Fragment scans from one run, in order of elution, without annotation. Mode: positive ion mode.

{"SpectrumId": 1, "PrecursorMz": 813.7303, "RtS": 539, "ions": [[135.1114, 46], [184.0726, 41], [317.2052, 79], [390.1433, 44], [464.4063, 41], [492.4119, 45], [519.2913, 63], [535.2831, 100], [654.5051, 53], [809.3167, 45]]}

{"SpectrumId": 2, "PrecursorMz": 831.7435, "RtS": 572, "ions": [[425.2049, 39], [521.3094, 100], [593.3254, 49], [703.4195, 67], [705.4111, 47], [745.4588, 41], [746.4578, 36], [785.4831, 95], [786.4819, 64], [813.5076, 37]]}

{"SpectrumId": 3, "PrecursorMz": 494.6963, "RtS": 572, "ions": [[199.0118, 40], [226.9504, 100], [270.3146, 52], [340.2213, 48], [347.1853, 40], [351.1970, 46], [351.7043, 43], [384.3034, 38], [444.2396, 43], [471.8512, 52]]}

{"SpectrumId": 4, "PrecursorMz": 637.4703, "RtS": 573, "ions": [[226.9512, 72], [362.9261, 66], [503.2440, 44], [536.2684, 64], [545.2545, 100], [546.2556, 84], [565.2712, 66], [573.2577, 42], [597.4102, 77], [619.2947, 60]]}

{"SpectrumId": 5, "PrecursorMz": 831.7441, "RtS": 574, "ions": [[243.0838, 36], [313.2747, 55], [507.4030, 56], [521.3051, 41], [551.2737, 35], [587.4654, 46], [705.4211, 53], [745.4460, 100], [785.4759, 77], [786.4815, 50]]}

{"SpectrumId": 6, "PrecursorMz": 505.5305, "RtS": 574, "ions": [[140.9889, 80], [159.9933, 75], [160.9510, 80], [191.0489, 91], [235.0639, 86], [267.1695, 100], [315.6601, 77], [348.9935, 80], [439.1428, 89], [503.3622, 84]]}

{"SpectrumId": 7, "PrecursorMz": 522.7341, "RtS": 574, "ions": [[142.9386, 71], [215.0932, 61], [225.0632, 61], [335.1978, 64], [459.2605, 100], [485.3097, 97], [486.6650, 68], [491.3994, 71], [520.5717, 69], [520.6178, 63]]}

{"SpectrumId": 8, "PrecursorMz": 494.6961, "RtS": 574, "ions": [[127.0378, 37], [171.1411, 37], [172.1160, 37], [226.9453, 100], [265.1151, 45], [277.0580, 39], [296.0992, 38], [305.1060, 42], [313.2714, 38], [444.2317, 70]]}

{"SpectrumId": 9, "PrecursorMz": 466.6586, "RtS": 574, "ions": [[214.2565, 78], [242.0859, 86], [242.2826, 76], [297.1067, 92], [333.0048, 80], [401.2228, 72], [401.2786, 82], [424.3266, 90], [434.2532, 74], [447.4750, 100]]}

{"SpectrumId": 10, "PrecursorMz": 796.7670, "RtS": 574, "ions": [[117.0713, 29], [137.1363, 28], [203.0522, 100], [211.0533, 33], [226.9536, 74], [276.1547, 28], [336.9485, 33], [348.2802, 49], [585.3753, 28], [778.5285, 31]]}

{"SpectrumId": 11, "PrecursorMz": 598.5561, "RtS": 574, "ions": [[263.0778, 53], [366.2208, 57], [508.7242, 57], [582.4932, 58], [587.9176, 60], [595.4286, 56], [595.7285, 100], [595.8609, 60], [595.9192, 84], [596.4139, 65]]}

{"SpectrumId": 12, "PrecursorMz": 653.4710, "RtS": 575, "ions": [[479.2410, 40], [507.2730, 40], [508.2763, 41], [537.2612, 44], [562.2542, 32], [565.2746, 62], [566.2866, 100], [567.2957, 64], [568.2976, 36], [621.2681, 31]]}

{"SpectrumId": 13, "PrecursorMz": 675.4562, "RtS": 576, "ions": [[513.1777, 39], [529.2590, 44], [555.2338, 41], [565.2784, 72], [584.2443, 86], [585.2382, 39], [587.2563, 100], [588.2655, 49], [589.2693, 68], [615.2570, 39]]}

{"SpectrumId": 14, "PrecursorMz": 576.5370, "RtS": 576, "ions": [[158.9626, 100], [269.0949, 58], [289.0815, 63], [306.8913, 61], [362.2299, 61], [377.2222, 57], [563.8070, 66], [565.3955, 61], [573.4266, 62], [573.9076, 53]]}

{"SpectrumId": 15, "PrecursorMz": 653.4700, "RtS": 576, "ions": [[479.2439, 50], [505.2648, 14], [507.2738, 42], [551.2637, 42], [561.2388, 23], [562.2483, 19], [565.2764, 32], [566.2841, 100], [567.2950, 51], [593.2764, 20]]}

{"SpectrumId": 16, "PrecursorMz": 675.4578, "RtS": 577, "ions": [[555.2376, 38], [556.2194, 32], [565.2824, 48], [584.2385, 100], [585.2421, 37], [587.2608, 99], [588.2665, 74], [589.2677, 43], [654.3648, 33], [673.2375, 38]]}

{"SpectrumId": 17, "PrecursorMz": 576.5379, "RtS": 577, "ions": [[226.9503, 78], [311.2739, 54], [313.2730, 58], [314.2754, 64], [340.9664, 54], [430.2606, 69], [542.5108, 54], [561.8521, 54], [573.3979, 100], [574.4045, 72]]}

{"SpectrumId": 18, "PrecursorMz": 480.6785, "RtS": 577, "ions": [[242.2837, 69], [256.2994, 72], [268.3003, 71], [328.1640, 83], [343.0674, 79], [343.1225, 72], [352.8804, 98], [357.1428, 85], [472.2702, 81], [477.2427, 100]]}

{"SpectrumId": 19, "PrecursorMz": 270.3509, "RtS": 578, "ions": [[109.1019, 73], [133.9833, 75], [164.0832, 90], [221.8537, 90], [228.2259, 90], [230.2201, 75], [250.2610, 73], [252.2627, 80], [253.0164, 100], [263.8557, 73]]}

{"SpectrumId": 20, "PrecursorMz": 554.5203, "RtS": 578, "ions": [[174.0632, 44], [424.9080, 48], [454.2463, 56], [550.9078, 47], [551.2548, 56], [551.4839, 51], [551.8889, 100], [552.5715, 57], [552.6651, 59], [552.8930, 49]]}

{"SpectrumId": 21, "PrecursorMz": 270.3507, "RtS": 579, "ions": [[90.9764, 56], [120.9653, 51], [123.1127, 48], [158.9631, 100], [195.0352, 51], [200.9619, 65], [231.1573, 53], [252.2733, 47], [255.2053, 60], [256.0738, 58]]}

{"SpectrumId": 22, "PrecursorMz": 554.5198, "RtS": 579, "ions": [[116.9615, 76], [235.1279, 85], [293.2167, 92], [313.2010, 100], [402.2637, 85], [420.8826, 87], [510.1252, 77], [517.3407, 81], [524.3562, 81], [543.3830, 91]]}

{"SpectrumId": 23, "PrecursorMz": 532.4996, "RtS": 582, "ions": [[221.1491, 52], [254.1414, 49], [276.1610, 50], [311.1126, 48], [335.1938, 44], [337.2734, 54], [430.9257, 91], [469.1237, 51], [484.6608, 51], [530.5297, 100]]}

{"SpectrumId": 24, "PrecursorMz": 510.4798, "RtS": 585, "ions": [[177.1111, 9], [226.9579, 6], [271.3187, 7], [374.6527, 6], [383.2482, 10], [499.3449, 6], [507.5695, 7], [507.8758, 7], [508.5799, 100], [508.8897, 6]]}

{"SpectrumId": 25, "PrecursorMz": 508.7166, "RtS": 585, "ions": [[193.9279, 60], [285.3352, 54], [294.2257, 52], [306.8911, 72], [307.8853, 49], [373.2214, 48], [391.1595, 48], [422.3121, 52], [499.3457, 54], [506.3941, 100]]}

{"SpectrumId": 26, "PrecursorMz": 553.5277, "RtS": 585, "ions": [[133.8844, 36], [149.1308, 36], [219.1004, 38], [283.9724, 35], [485.3575, 41], [497.7706, 41], [508.5352, 35], [518.8573, 40], [533.4062, 40], [551.3307, 100]]}

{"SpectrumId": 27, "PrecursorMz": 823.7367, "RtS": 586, "ions": [[252.8775, 66], [336.2694, 67], [349.1989, 86], [350.2037, 75], [494.5907, 77], [496.3336, 84], [497.3174, 74], [567.2704, 100], [655.9647, 68], [819.5295, 86]]}

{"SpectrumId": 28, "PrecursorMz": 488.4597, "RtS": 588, "ions": [[124.0793, 82], [216.9236, 73], [226.9445, 69], [286.9812, 73], [334.1129, 70], [351.2084, 66], [485.2929, 82], [485.3350, 72], [485.3785, 100], [485.7833, 98]]}

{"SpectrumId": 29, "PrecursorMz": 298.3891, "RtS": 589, "ions": [[184.8905, 65], [201.1958, 84], [202.0292, 78], [237.2160, 73], [239.2305, 86], [258.2844, 100], [259.2768, 76], [259.9115, 80]]}

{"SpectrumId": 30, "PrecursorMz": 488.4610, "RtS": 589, "ions": [[158.9629, 90], [226.9470, 87], [232.1304, 93], [292.8621, 85], [293.1992, 78], [322.2618, 90], [458.8080, 100], [467.1260, 77], [477.8339, 83], [485.7738, 95]]}

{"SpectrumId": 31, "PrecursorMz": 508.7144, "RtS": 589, "ions": [[44.9338, 40], [158.9353, 39], [226.2585, 40], [226.9517, 43], [256.2689, 44], [256.3091, 42], [285.3284, 41], [469.1924, 38], [490.7770, 54], [505.3960, 100]]}

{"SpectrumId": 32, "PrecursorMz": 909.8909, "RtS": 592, "ions": [[136.1222, 35], [158.9628, 53], [226.9517, 100], [310.9442, 35], [311.0529, 33], [365.1019, 47], [430.9008, 40], [498.8996, 40], [498.9343, 42], [672.9503, 37]]}

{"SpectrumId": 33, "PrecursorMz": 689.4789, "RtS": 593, "ions": [[163.1036, 39], [358.8333, 44], [555.2436, 46], [565.2952, 59], [566.2849, 55], [573.2507, 100], [584.2455, 54], [587.2552, 92], [588.2673, 42], [589.2767, 44]]}

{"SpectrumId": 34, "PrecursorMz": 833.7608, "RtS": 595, "ions": [[226.9504, 57], [313.2701, 42], [315.1084, 39], [373.1122, 46], [521.3083, 85], [664.4033, 69], [745.4503, 100], [746.4438, 91], [815.5267, 48], [831.5120, 34]]}

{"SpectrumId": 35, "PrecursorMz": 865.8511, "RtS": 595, "ions": [[169.1063, 50], [226.9538, 79], [320.8597, 100], [338.9597, 52], [339.1960, 49], [362.9303, 71], [796.5564, 68], [837.4915, 75], [863.4531, 56], [863.4962, 57]]}

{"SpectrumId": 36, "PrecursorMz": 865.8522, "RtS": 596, "ions": [[181.1267, 33], [226.9499, 100], [232.0049, 41], [373.2331, 37], [424.9207, 32], [443.2003, 32], [627.4550, 58], [652.4104, 52], [660.8034, 34], [709.4566, 31]]}

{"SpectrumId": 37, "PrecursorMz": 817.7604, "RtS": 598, "ions": [[175.1152, 88], [230.1482, 97], [313.2870, 86], [341.1068, 93], [397.0017, 88], [401.2589, 88], [535.0350, 88], [548.2457, 98], [700.4744, 97], [815.5297, 100]]}

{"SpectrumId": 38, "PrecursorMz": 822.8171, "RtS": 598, "ions": [[175.1337, 50], [201.0297, 53], [270.9882, 50], [317.2495, 62], [447.2837, 54], [455.1808, 56], [497.3098, 63], [547.3936, 64], [567.2805, 54], [819.5446, 100]]}

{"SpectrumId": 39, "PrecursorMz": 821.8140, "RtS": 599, "ions": [[298.8791, 33], [359.8976, 33], [571.4442, 37], [704.1284, 35], [786.5455, 51], [792.2109, 35], [795.5410, 42], [818.5526, 100], [819.5382, 36], [819.6212, 43]]}

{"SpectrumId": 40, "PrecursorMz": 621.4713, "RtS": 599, "ions": [[129.0484, 29], [235.1311, 18], [461.2314, 26], [519.2322, 22], [547.2667, 100], [548.2725, 32], [549.2842, 48], [619.4154, 20], [619.4502, 45], [621.4722, 19]]}

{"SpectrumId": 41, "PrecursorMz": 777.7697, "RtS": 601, "ions": [[109.0668, 61], [117.0714, 63], [149.1261, 64], [158.9607, 61], [226.9519, 100], [227.1247, 67], [377.2845, 70], [615.4963, 66], [618.4962, 89], [703.4529, 63]]}

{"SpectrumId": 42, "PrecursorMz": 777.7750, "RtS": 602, "ions": [[226.9506, 51], [397.9139, 46], [413.2648, 100], [414.2667, 57], [422.2513, 39], [497.3070, 41], [646.8449, 38], [663.2776, 40], [774.5633, 83], [775.8762, 47]]}

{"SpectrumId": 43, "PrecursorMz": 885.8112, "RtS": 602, "ions": [[301.1378, 3], [413.2655, 35], [414.2684, 11], [415.2718, 4], [494.5646, 53], [495.2984, 100], [495.5662, 25], [496.3031, 35], [497.3047, 10], [497.5579, 3]]}

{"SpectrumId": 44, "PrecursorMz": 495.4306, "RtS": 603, "ions": [[208.7820, 28], [226.9482, 100], [242.2856, 63], [271.3113, 30], [305.1168, 29], [321.9126, 27], [407.4726, 30], [413.2741, 31], [433.8102, 34], [439.0974, 28]]}

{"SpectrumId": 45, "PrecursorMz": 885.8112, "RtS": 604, "ions": [[301.1387, 4], [413.2644, 34], [414.2686, 7], [415.2691, 2], [494.5648, 42], [495.2991, 100], [495.5686, 23], [496.3019, 35], [496.5652, 4], [497.3027, 7]]}

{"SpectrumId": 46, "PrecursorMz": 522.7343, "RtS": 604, "ions": [[130.1538, 38], [204.7993, 38], [223.1572, 41], [264.2671, 38], [270.2715, 100], [270.3214, 75], [271.3160, 68], [305.1256, 45], [361.3524, 47], [413.2652, 81]]}

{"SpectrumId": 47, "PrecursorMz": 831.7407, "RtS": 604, "ions": [[301.0903, 54], [313.2745, 38], [385.1862, 38], [413.2720, 32], [471.2171, 32], [497.3041, 49], [705.4202, 42], [745.4498, 100], [746.4515, 38], [814.5128, 32]]}

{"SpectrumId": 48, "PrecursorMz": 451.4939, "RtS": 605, "ions": [[258.1480, 6], [301.1488, 6], [342.2952, 6], [396.2811, 7], [399.4401, 6], [413.2640, 100], [414.2710, 14], [419.7821, 8], [430.7823, 6], [449.3228, 7]]}

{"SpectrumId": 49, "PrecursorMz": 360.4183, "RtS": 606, "ions": [[158.9614, 47], [190.8953, 33], [223.1336, 41], [226.9485, 100], [249.2589, 50], [358.1490, 31], [358.3634, 34]]}

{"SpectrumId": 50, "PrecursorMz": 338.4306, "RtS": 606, "ions": [[97.1004, 16], [107.0837, 23], [184.1715, 19], [226.2188, 24], [240.2348, 18], [254.2475, 20], [303.3025, 53], [304.3059, 14], [321.3142, 100], [322.3175, 53]]}

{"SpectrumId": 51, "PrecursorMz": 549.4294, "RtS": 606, "ions": [[413.2653, 53], [420.2301, 51], [434.2429, 44], [435.2498, 43], [436.2526, 55], [447.2211, 100], [451.3727, 45], [509.2991, 42], [521.2863, 58], [522.2931, 71]]}

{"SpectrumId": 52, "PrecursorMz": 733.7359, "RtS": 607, "ions": [[150.0460, 100], [151.0396, 97], [208.1356, 81], [273.1642, 86], [393.9196, 92], [625.4131, 84], [713.7968, 82], [731.5085, 100], [731.8151, 98], [732.1594, 98]]}

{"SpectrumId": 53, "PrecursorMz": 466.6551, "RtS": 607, "ions": [[174.0374, 98], [201.0890, 91], [214.2509, 77], [265.9645, 79], [329.1856, 82], [363.3672, 86], [397.2397, 79], [412.2416, 79], [451.3955, 79], [464.3489, 100]]}

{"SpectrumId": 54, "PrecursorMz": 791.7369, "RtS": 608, "ions": [[184.8926, 31], [226.9527, 28], [299.1958, 28], [313.2731, 85], [320.8659, 37], [497.3072, 86], [499.3132, 32], [535.2909, 100], [536.2877, 75], [537.2955, 26]]}

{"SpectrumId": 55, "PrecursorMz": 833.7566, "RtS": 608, "ions": [[226.9520, 24], [497.3067, 42], [569.3221, 31], [656.3735, 23], [702.8607, 31], [705.4143, 67], [706.4357, 36], [747.4638, 45], [787.4918, 31], [831.5214, 100]]}

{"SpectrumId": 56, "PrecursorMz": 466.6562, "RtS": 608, "ions": [[125.1011, 88], [125.1278, 100], [149.1408, 96], [226.9470, 92], [242.2813, 88], [244.0373, 80], [264.9370, 100], [269.2520, 78], [415.8287, 78], [423.2908, 90]]}

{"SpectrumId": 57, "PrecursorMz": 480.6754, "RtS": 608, "ions": [[116.1390, 88], [175.9536, 82], [242.2825, 84], [253.0804, 82], [256.3033, 89], [319.0951, 100], [348.2063, 86], [413.2656, 100], [444.8152, 82], [447.7786, 89]]}

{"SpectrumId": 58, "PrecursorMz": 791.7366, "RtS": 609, "ions": [[226.9482, 28], [313.2733, 53], [317.2090, 27], [497.3052, 29], [498.3068, 23], [535.2847, 100], [536.2888, 39], [547.8599, 22], [569.3351, 33], [652.4160, 25]]}

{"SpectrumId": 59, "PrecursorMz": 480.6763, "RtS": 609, "ions": [[240.2757, 97], [242.2784, 72], [243.9542, 81], [254.0818, 100], [256.2966, 76], [286.3250, 91], [327.0992, 88], [363.2311, 78], [371.1536, 78], [396.1544, 81]]}

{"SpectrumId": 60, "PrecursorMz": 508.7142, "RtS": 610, "ions": [[116.1083, 53], [220.9396, 49], [284.2915, 47], [289.1667, 49], [383.2520, 50], [413.2616, 100], [427.7523, 51], [492.2032, 49], [500.2965, 59], [506.5581, 64]]}

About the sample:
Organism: Cyanobacteria
Instrument: maXis
Study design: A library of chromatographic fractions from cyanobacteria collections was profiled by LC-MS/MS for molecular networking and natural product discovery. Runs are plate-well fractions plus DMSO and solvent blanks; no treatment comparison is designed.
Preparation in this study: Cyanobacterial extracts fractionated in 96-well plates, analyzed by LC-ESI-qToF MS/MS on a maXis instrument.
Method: LC-ESI-qToF MS/MS, maXis
Dataset: Cyanobacteria
MassIVE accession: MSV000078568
